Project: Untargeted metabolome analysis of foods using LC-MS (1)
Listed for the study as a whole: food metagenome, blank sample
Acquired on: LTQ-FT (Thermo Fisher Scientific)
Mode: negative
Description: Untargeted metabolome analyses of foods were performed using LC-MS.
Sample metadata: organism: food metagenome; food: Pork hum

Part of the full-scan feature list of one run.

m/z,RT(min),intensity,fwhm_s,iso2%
1182.598,42.08,1.6e4,13,-
1004.955,42.08,1.2e4,13,-
595.130,42.12,5.4e4,17,-
955.369,42.16,3.0e4,32,14
919.451,42.16,1.4e4,10,-
890.939,42.20,1.5e4,14,-
1096.552,42.20,1.3e4,31,-
980.408,42.24,3.0e4,12,-
1338.686,42.24,1.7e4,14,-
1262.692,42.32,3.4e4,17,27
1039.041,42.32,3.4e4,12,-
975.447,42.32,1.3e4,12,-
1161.562,42.32,1.3e4,12,-
982.991,42.36,6.2e4,12,-
1319.665,42.36,1.7e4,12,-
880.478,42.36,1.5e4,17,-
747.389,42.36,1.5e4,12,-
1097.054,42.36,1.4e4,33,-
931.455,42.40,2.3e4,14,-
1172.554,42.44,3.7e4,14,-
990.488,42.44,3.5e4,12,-
926.459,42.48,6.2e4,12,-
954.969,42.48,3.9e4,12,-
795.389,42.48,1.6e4,14,-
1044.511,42.48,1.4e4,12,-
755.828,42.48,1.3e4,17,-
311.140,42.48,1.2e4,17,-
459.130,42.48,1.2e4,21,-
776.872,42.52,2.3e4,12,-
843.395,42.56,3.4e4,15,-
1289.069,42.56,2.1e4,15,-
427.220,42.56,1.7e4,17,-
1007.449,42.60,2.8e4,12,-
974.921,42.60,1.6e4,10,-
1214.571,42.60,1.4e4,12,-
1137.035,42.60,1.3e4,15,-
1367.204,42.60,1.2e4,10,-
1016.000,42.64,4.4e4,15,-
669.762,42.64,1.8e4,22,-
1192.622,42.64,1.5e4,22,30
830.907,42.68,2.3e4,12,-
859.457,42.68,1.6e4,15,-
1223.628,42.68,1.5e4,15,-
1102.482,42.68,1.3e4,10,-
994.474,42.72,2.9e4,12,-
1005.479,42.72,2.2e4,15,-
977.437,42.72,1.3e4,15,-
1313.690,42.77,2.1e4,17,34
1322.609,42.77,1.9e4,10,-
1246.660,42.77,1.4e4,17,-
996.503,42.77,1.3e4,10,-
535.109,42.81,6.9e4,20,-
784.330,42.81,2.8e4,17,10
1249.593,42.81,2.6e4,15,-
1049.510,42.81,2.6e4,12,-
624.292,42.81,1.6e4,12,-
1027.416,42.81,1.2e4,22,-
1098.032,42.81,1.2e4,12,-
792.864,42.85,5.2e4,15,-
429.235,42.85,5.2e4,17,-
1031.979,42.85,1.4e4,20,-
1036.993,42.89,4.9e4,15,-
1225.591,42.89,1.6e4,12,-
950.957,42.93,1.8e4,15,-
931.495,42.97,2.8e4,10,-
818.912,43.01,5.3e4,15,-
1189.612,43.01,1.8e4,12,-
751.872,43.01,1.7e4,12,-
1137.490,43.05,4.7e4,17,22
275.104,43.05,2.0e4,20,-
1047.499,43.05,1.4e4,12,-
1341.622,43.09,2.6e4,12,-
595.130,43.09,2.1e4,17,-
958.484,43.09,2.1e4,15,-
1126.043,43.13,4.3e4,12,-
941.495,43.13,3.2e4,14,-
732.864,43.13,3.1e4,12,-
795.358,43.13,2.8e4,14,-
875.444,43.13,1.6e4,12,-
826.376,43.13,1.2e4,17,-
619.166,43.17,2.8e4,15,-
1269.036,43.17,1.6e4,12,-
433.114,43.17,1.2e4,19,-
1404.142,43.17,1.2e4,10,-
521.240,43.21,3.1e4,21,-
469.230,43.21,1.5e4,19,-
939.442,43.21,1.5e4,15,-
733.355,43.21,1.3e4,12,-
1118.045,43.25,3.5e4,12,-
1272.086,43.25,2.4e4,12,-
693.166,43.25,1.7e4,24,-
753.806,43.29,4.3e4,21,-
1130.537,43.29,2.5e4,22,23
1112.020,43.33,2.8e4,14,-
751.842,43.33,1.4e4,19,-
1255.114,43.33,1.3e4,16,-
574.288,43.33,1.2e4,14,-
535.109,43.37,5.6e4,19,-
593.151,43.37,2.9e4,31,-
664.294,43.37,2.7e4,14,-
830.356,43.37,2.3e4,19,-
687.297,43.37,1.6e4,14,-
641.292,43.37,1.5e4,14,-
1128.546,43.45,4.8e4,14,-
1323.690,43.45,1.5e4,12,-
1036.066,43.45,1.5e4,10,-
1271.113,43.49,6.2e4,18,-
861.418,43.53,1.2e4,11,-
1015.595,43.56,4.1e4,13,14
838.467,43.56,3.9e4,11,-
496.314,43.56,2.4e4,15,-
595.130,43.56,2.1e4,18,-
1135.447,43.56,2.0e4,15,-
567.220,43.56,1.4e4,15,-
566.123,43.60,1.8e4,15,-
704.343,43.60,1.7e4,13,-
732.320,43.60,1.2e4,13,-
684.812,43.63,3.0e4,15,-
473.109,43.67,5.6e4,18,-
1164.065,43.67,1.2e4,15,-
1275.185,43.67,1.2e4,13,-
1107.535,43.71,3.3e4,16,25
679.299,43.71,1.7e4,16,-
1001.539,43.71,1.3e4,23,-
786.372,43.71,1.2e4,16,-
924.484,43.74,1.6e4,16,-
941.940,43.74,1.3e4,12,-
1005.487,43.79,6.8e4,12,-
1013.992,43.79,2.2e4,12,-
1106.516,43.83,5.8e4,15,-
1050.547,43.83,4.2e4,29,-
888.387,43.83,1.9e4,15,-
1311.609,43.83,1.7e4,12,-
1258.088,43.83,1.5e4,15,-
766.343,43.83,1.2e4,15,-
1423.647,43.87,1.3e4,15,-
925.399,43.91,5.7e4,15,-
1174.142,43.91,4.4e4,13,-
1061.498,43.91,3.1e4,15,-
853.442,43.95,2.1e4,10,-
911.923,43.95,1.6e4,13,-
433.114,43.95,1.5e4,15,-
656.146,43.95,1.2e4,26,-
629.127,43.99,2.3e4,28,-
763.398,43.99,2.2e4,33,-
837.353,43.99,1.6e4,12,-
1074.102,43.99,1.3e4,15,-
593.151,44.04,3.6e4,28,-
1312.179,44.04,1.2e4,23,-
565.120,44.07,5.4e4,21,-
765.451,44.07,3.7e4,16,-
853.888,44.07,3.1e4,16,-
1045.565,44.07,2.0e4,25,22
935.448,44.07,1.4e4,9,-
766.454,44.07,1.4e4,13,-
834.891,44.07,1.4e4,11,-
609.146,44.11,2.3e4,16,-
685.333,44.11,2.2e4,13,-
765.278,44.14,3.7e4,15,-
1396.727,44.14,1.3e4,19,-
535.109,44.18,2.7e4,19,-
1256.647,44.18,1.5e4,15,-
1364.978,44.18,1.2e4,13,-
1138.625,44.22,6.8e4,15,-
936.504,44.22,4.3e4,34,13
882.399,44.22,4.0e4,15,-
1364.644,44.22,1.4e4,13,-
1365.311,44.22,1.3e4,17,-
928.563,44.26,1.7e4,11,-
924.484,44.29,1.2e4,15,-
536.345,44.36,2.1e4,18,-
1133.618,44.36,1.5e4,18,-
1144.601,44.36,1.4e4,14,-
946.489,44.36,1.3e4,16,-
1190.481,44.40,3.3e4,14,21
623.341,44.40,3.0e4,18,-
590.240,44.40,1.2e4,19,-
994.486,44.44,1.5e4,19,-
1096.616,44.48,2.8e4,12,-
1212.612,44.48,2.3e4,15,-
911.466,44.48,1.6e4,12,-
1089.591,44.56,3.6e4,24,21
609.268,44.56,2.2e4,15,-
1303.703,44.56,2.1e4,15,-
1196.093,44.56,1.6e4,15,-
1005.979,44.56,1.4e4,12,-
737.323,44.60,4.8e4,17,-
1229.685,44.65,3.0e4,15,-
1194.167,44.65,1.7e4,15,-
760.326,44.65,1.6e4,20,-
1398.163,44.65,1.5e4,12,-
535.109,44.69,2.8e4,20,-
1056.590,44.69,2.3e4,17,21
856.442,44.73,3.8e4,15,-
787.435,44.73,3.0e4,15,-
914.432,44.73,2.1e4,15,-
838.337,44.77,2.5e4,15,-
632.287,44.77,2.3e4,17,-
1177.644,44.77,1.7e4,22,-
1231.264,44.81,1.2e4,77,-
1063.001,44.85,4.3e4,12,-
679.151,44.85,1.9e4,15,-
1110.406,44.89,1.3e4,17,22
253.051,44.93,2.3e4,10,-
1279.691,44.97,2.3e4,12,23
883.398,44.97,1.4e4,15,-
1133.618,45.01,3.8e4,23,24
1239.663,45.01,3.1e4,14,-
916.423,45.05,7.2e4,12,-
528.283,45.05,3.2e4,14,-
1180.051,45.05,2.0e4,12,-
340.188,45.05,1.8e4,17,-
1275.734,45.05,1.3e4,21,-
935.940,45.09,2.4e4,16,-
413.219,45.09,1.5e4,14,-
1221.670,45.13,1.2e4,23,-
872.906,45.17,6.8e4,14,-
253.051,45.17,6.2e4,16,-
1375.775,45.17,3.3e4,11,25
1141.051,45.20,1.7e4,14,-
770.875,45.20,1.5e4,14,-
720.429,45.28,1.9e4,15,-
590.240,45.28,1.4e4,11,-
665.172,45.32,1.3e4,15,-
537.080,45.35,3.7e4,20,33
610.252,45.35,1.8e4,13,-
655.289,45.35,1.2e4,15,-
501.104,45.39,7.0e4,20,-
564.099,45.39,2.8e4,20,-
683.182,45.39,2.2e4,20,-
1025.196,45.39,1.3e4,17,-
1380.141,45.39,1.3e4,15,-
1177.644,45.42,4.0e4,20,21
1036.546,45.46,5.4e4,15,15
283.061,45.49,2.4e4,18,-
487.125,45.49,1.9e4,17,-
531.115,45.49,1.6e4,18,-
1196.623,45.49,1.6e4,13,-
1195.685,45.53,6.6e4,16,30
698.828,45.53,2.3e4,14,-
1149.681,45.53,2.2e4,12,21
1416.076,45.53,1.4e4,11,-
632.287,45.57,2.9e4,12,-
983.506,45.57,2.7e4,14,31
1388.228,45.61,4.2e4,14,-
939.494,45.61,1.9e4,27,-
1410.026,45.65,1.3e4,10,-
1295.206,45.70,3.8e4,14,-
709.341,45.70,3.5e4,18,-
1008.446,45.70,1.8e4,16,-
1283.274,45.70,1.2e4,15,-
805.383,45.73,5.2e4,13,-
940.488,45.73,1.3e4,11,-
491.083,45.77,4.7e4,19,-
1221.671,45.77,3.5e4,25,23
665.282,45.77,2.0e4,17,-
1411.972,45.77,1.3e4,11,-
964.836,45.80,3.7e4,109,-
962.256,45.80,3.3e4,114,-
677.027,45.80,2.2e4,144,-
701.312,45.80,2.1e4,19,-
1179.041,45.80,1.7e4,12,-
610.572,45.80,1.6e4,109,-
518.467,45.80,1.6e4,92,-
880.877,45.80,1.5e4,10,-
671.970,45.80,1.5e4,90,-
839.173,45.80,1.4e4,284,-
674.285,45.83,5.9e4,16,-
651.282,45.83,4.7e4,14,-
678.310,45.83,3.8e4,14,-
1290.601,45.83,3.6e4,12,-
562.076,45.83,3.0e4,106,-
562.956,45.83,2.9e4,130,-
519.215,45.83,2.9e4,101,-
843.105,45.83,2.8e4,783,-
614.744,45.83,2.7e4,130,-
967.431,45.83,2.6e4,111,-
959.690,45.83,2.3e4,116,-
612.651,45.83,2.2e4,132,-
748.650,45.83,2.2e4,118,-
516.977,45.83,2.2e4,120,-
673.227,45.83,1.9e4,123,-
1303.573,45.83,1.6e4,12,72
690.290,45.83,1.6e4,14,-
847.075,45.83,1.4e4,139,-
613.696,45.83,1.4e4,88,-
652.280,45.83,1.3e4,19,-
481.137,45.83,1.3e4,771,-
966.132,45.83,1.2e4,118,-
1303.691,45.86,3.4e4,20,27
750.211,45.86,2.7e4,123,-
747.096,45.86,2.7e4,120,-
1124.128,45.86,2.2e4,104,-
656.282,45.86,2.0e4,14,-
1309.722,45.86,1.8e4,16,-
1127.651,45.86,1.8e4,99,-
1125.887,45.86,1.5e4,60,-
751.778,45.86,1.2e4,59,-
1336.713,45.90,6.8e4,10,25
1120.628,45.90,2.4e4,102,-
1329.620,45.90,1.6e4,8,-
874.429,45.93,3.0e4,12,-
1417.145,45.97,3.8e4,12,-
1416.644,46.00,5.1e4,12,-
641.292,46.00,3.1e4,12,-
872.350,46.00,2.8e4,21,-
1077.506,46.00,1.8e4,16,-
269.045,46.04,4.1e4,6,-
819.436,46.04,4.0e4,12,-
801.418,46.04,2.8e4,14,-
677.260,46.04,1.6e4,20,-
1088.575,46.04,1.5e4,12,-
595.130,46.07,3.9e4,21,-
1035.994,46.07,2.4e4,19,-
1365.126,46.07,1.9e4,12,-
1027.236,46.09,1.6e4,16,-
1055.525,46.13,6.3e4,16,18
997.226,46.13,2.4e4,23,-
1065.401,46.13,1.3e4,19,-
783.846,46.16,6.4e4,13,-
494.094,46.16,3.8e4,21,-
517.721,46.16,2.8e4,120,-
849.346,46.16,2.5e4,23,-
477.093,46.16,2.0e4,15,-
999.900,46.16,1.5e4,11,-
846.079,46.16,1.3e4,528,-
690.529,46.16,1.3e4,9,-
960.519,46.20,3.7e4,15,-
675.755,46.20,2.1e4,118,-
563.838,46.20,1.8e4,125,-
1211.911,46.20,1.4e4,13,-
1265.698,46.24,2.4e4,23,23
1036.998,46.24,2.0e4,25,-
826.344,46.24,1.2e4,9,-
1044.423,46.28,1.6e4,13,-
610.292,46.32,1.2e4,11,-
841.348,46.35,1.7e4,12,-
864.352,46.38,1.8e4,12,-
663.305,46.38,1.5e4,12,-
886.915,46.38,1.4e4,13,-
1324.538,46.42,6.3e4,12,28
1196.230,46.42,1.7e4,15,-
1251.603,46.45,7.1e4,12,20
1252.104,46.45,2.6e4,12,-
637.141,46.45,2.3e4,17,-
666.287,46.45,1.9e4,15,-
1287.580,46.45,1.8e4,13,-
1189.649,46.49,3.6e4,26,-
1309.722,46.49,3.3e4,19,26
1237.587,46.52,1.6e4,13,28
1060.605,46.52,1.2e4,21,-
842.949,46.56,2.7e4,13,-
618.289,46.56,2.3e4,13,-
636.304,46.60,1.4e4,18,-
1289.550,46.64,2.7e4,15,29
662.297,46.64,1.4e4,13,-
1284.734,46.64,1.2e4,13,-
685.299,46.71,3.4e4,16,-
708.302,46.71,1.6e4,13,-
1018.474,46.74,1.8e4,18,18
681.166,46.78,1.9e4,23,-
1492.626,46.78,1.6e4,16,44
1124.458,46.82,6.3e4,16,15
561.725,46.82,3.4e4,12,-
635.161,46.86,4.3e4,23,-
1353.750,46.86,3.6e4,23,23
655.307,46.90,2.7e4,14,-
447.093,46.90,2.2e4,16,-
857.398,46.90,1.9e4,14,-
1273.639,46.90,1.7e4,14,-
632.305,46.90,1.2e4,16,-
1026.495,46.94,4.7e4,14,-
864.447,46.94,3.9e4,14,12
1372.674,46.94,1.3e4,21,27
1016.063,46.98,1.9e4,16,-
868.384,46.98,1.3e4,12,-
261.134,46.98,1.3e4,9,-
700.304,47.01,5.5e4,16,-
1309.607,47.01,5.4e4,16,28
535.109,47.05,6.1e4,46,-
654.299,47.05,1.4e4,21,-
1397.776,47.14,2.0e4,21,24
1229.658,47.17,6.7e4,12,-
1194.140,47.17,1.9e4,17,-
931.442,47.17,1.8e4,17,-
799.434,47.21,1.7e4,12,-
1199.611,47.25,4.4e4,21,30
656.296,47.29,4.5e4,17,-
1221.592,47.29,3.1e4,17,27
491.083,47.29,1.9e4,21,-
1260.033,47.29,1.3e4,10,-
610.292,47.33,3.4e4,17,-
778.867,47.33,1.9e4,14,-
570.329,47.33,1.5e4,19,-
1003.583,47.33,1.5e4,26,22
648.299,47.37,2.4e4,17,-
1074.576,47.41,1.8e4,17,-
1359.659,47.49,2.7e4,12,30
977.445,47.49,1.5e4,81,-
792.425,47.49,1.3e4,10,-
